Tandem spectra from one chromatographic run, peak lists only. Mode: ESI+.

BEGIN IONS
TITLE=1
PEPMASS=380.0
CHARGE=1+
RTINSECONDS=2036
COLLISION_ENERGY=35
309.9 19
310.9 41
312.0 100
313.1 12
END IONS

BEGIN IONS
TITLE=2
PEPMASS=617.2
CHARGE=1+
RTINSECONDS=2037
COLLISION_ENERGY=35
471.1 100
472.2 22
541.9 6
END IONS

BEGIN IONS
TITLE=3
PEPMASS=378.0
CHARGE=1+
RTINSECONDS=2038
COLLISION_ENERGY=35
308.0 5
309.1 22
309.9 100
311.0 14
END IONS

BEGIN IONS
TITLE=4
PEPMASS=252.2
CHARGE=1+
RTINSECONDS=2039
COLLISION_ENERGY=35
174.1 3
175.0 5
195.1 3
207.1 100
208.2 9
211.0 6
END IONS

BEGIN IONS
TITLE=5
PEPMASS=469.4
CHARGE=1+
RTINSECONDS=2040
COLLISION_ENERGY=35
314.9 23
320.2 25
337.1 22
368.2 22
369.0 36
387.0 36
395.0 30
395.6 49
396.3 29
422.0 33
423.0 68
424.2 25
425.1 26
433.2 41
450.1 100
451.1 100
452.1 42
459.0 32
END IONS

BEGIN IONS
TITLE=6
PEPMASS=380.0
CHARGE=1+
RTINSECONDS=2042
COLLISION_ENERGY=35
310.0 17
311.0 41
311.9 100
313.0 13
END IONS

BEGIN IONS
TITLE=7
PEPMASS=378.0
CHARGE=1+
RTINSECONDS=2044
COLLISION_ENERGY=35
308.0 5
308.9 14
310.0 100
311.0 12
END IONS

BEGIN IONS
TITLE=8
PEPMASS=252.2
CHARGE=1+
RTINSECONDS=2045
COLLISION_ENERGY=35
175.1 4
207.1 100
208.2 11
211.0 6
END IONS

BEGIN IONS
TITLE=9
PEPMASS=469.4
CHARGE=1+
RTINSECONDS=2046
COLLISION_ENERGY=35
235.2 60
307.1 56
320.0 17
380.0 23
382.9 36
383.7 24
388.0 27
406.5 18
421.5 38
422.2 70
423.1 100
424.2 36
433.1 39
449.3 22
450.2 64
451.1 91
452.1 60
453.2 24
END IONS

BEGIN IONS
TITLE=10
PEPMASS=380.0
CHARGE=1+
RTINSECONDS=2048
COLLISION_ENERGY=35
310.0 23
311.0 39
312.0 100
313.0 10
335.1 3
END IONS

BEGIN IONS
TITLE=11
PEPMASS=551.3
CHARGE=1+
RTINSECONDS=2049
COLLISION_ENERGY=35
177.3 34
195.0 15
213.1 88
307.2 28
324.1 30
325.2 20
339.0 17
374.8 24
401.3 34
402.4 56
403.2 100
404.3 34
489.3 18
507.2 20
508.1 16
515.1 14
532.1 53
533.2 45
END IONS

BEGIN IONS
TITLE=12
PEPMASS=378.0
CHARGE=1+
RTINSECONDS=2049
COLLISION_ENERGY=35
308.0 4
309.0 14
309.9 100
311.0 12
END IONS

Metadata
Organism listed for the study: Lotus japonicus
MS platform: LTQ-FT (Thermo Fisher Scientific)
This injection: tissue: stem; ecotype: B-129; organism: Lotus japonicus
Study: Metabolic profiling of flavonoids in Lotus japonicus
